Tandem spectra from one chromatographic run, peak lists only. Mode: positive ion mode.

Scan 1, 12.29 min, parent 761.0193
vs 50-100%: 430.9178 490.9082 546.9013 548.8961
s 20-50%: 256.9520 372.9310 488.9128 492.9008 494.8987 550.8920

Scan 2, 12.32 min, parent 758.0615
vs 50-100%: 488.9101 492.9083
s 20-50%: 254.9515 430.9230 432.9142 434.9138 490.9078 544.9026 546.9032 548.8975

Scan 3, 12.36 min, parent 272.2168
vs 50-100%: 148.1152
s 20-50%: 230.1903
m 5-20%: 123.1401 125.1116 149.1376 174.1680 187.1785 188.1630 229.1809 231.1918

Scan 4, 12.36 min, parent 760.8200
vs 50-100%: 490.7823 492.7783 546.7555 548.7514
s 20-50%: 314.8643 428.8112 430.8079 432.8001 488.7804 604.7264

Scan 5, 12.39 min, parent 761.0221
vs 50-100%: 256.9554 430.9215 488.9132 492.9055 546.8998 548.8969
s 20-50%: 254.9500 432.9172 490.9101 494.9010

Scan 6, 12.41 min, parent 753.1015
vs 50-100%: 374.9251 430.9181 432.9178 488.9030
s 20-50%: 256.9515 428.9217 434.9137 485.9466 486.9117
m 5-20%: 370.9349

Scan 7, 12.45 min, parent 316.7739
vs 50-100%: 105.0234 172.0755 197.0764 208.0620 212.1191 213.1167 260.1068
s 20-50%: 165.1013 191.0807 257.1245

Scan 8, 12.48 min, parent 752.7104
vs 50-100%: 430.6968 432.6947 488.6565
s 20-50%: 254.8118 372.7373 428.7037 434.6920 483.6946 485.6978 486.6626

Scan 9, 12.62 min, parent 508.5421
vs 50-100%: 508.5434
m 5-20%: 147.0017 155.0065 190.0373 196.8589 198.8519 209.0720 256.2792 284.2885 426.2364

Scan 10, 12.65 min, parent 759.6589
vs 50-100%: 490.6512 548.6090
s 20-50%: 254.8164 256.8167 374.7354 432.6932 434.6877 436.6797 488.6553 546.6116

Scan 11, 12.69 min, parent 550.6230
vs 50-100%: 550.6281
m 5-20%: 141.1578 162.9848 188.0281 254.8171 292.9807 295.1488 372.1634 375.1645 407.1730

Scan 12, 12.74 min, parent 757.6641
vs 50-100%: 299.0586 432.6938 434.6877 488.6577 490.6509
s 20-50%: 415.0327 429.0817 486.6569 544.6117 546.6119

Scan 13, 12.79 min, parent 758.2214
vs 50-100%: 239.0914 299.0607 359.0239 546.6152
s 20-50%: 300.0574 301.0552 429.0856 430.6897 432.6969 494.6507

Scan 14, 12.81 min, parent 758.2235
vs 50-100%: 299.0567 359.0303 486.6638 488.6557 490.6518 548.6132
s 20-50%: 428.6965 430.6943 434.6876 546.6132

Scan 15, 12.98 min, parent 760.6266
vs 50-100%: 254.8193 428.6969 432.6905 434.6875 486.6573 488.6511 546.6104 548.6124
s 20-50%: 256.8137 372.7328

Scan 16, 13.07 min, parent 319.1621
vs 50-100%: 319.1615
s 20-50%: 107.0478 212.0994 213.1073 237.1051
m 5-20%: 201.9978 212.1322 238.0985 239.9016 278.1432

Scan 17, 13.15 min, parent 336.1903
vs 50-100%: 296.1465
s 20-50%: 147.0803 172.0791 254.1380 255.1190 295.1649 319.1646 336.1909
m 5-20%: 149.0615 297.1520

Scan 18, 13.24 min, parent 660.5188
vs 50-100%: 262.2508 516.4752 534.4877
s 20-50%: 245.2201 296.2548 535.4872
m 5-20%: 94.0541 128.0268 263.2483 517.4753

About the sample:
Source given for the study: Porites
MS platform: maXis
Study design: Metabolomics of coral and algal interface samples, with Porites coral listed as the organism. Blanks and pooled QC runs are included.
Method: maXis QTOF
Title: Coral Interface Metabolomics
Accession: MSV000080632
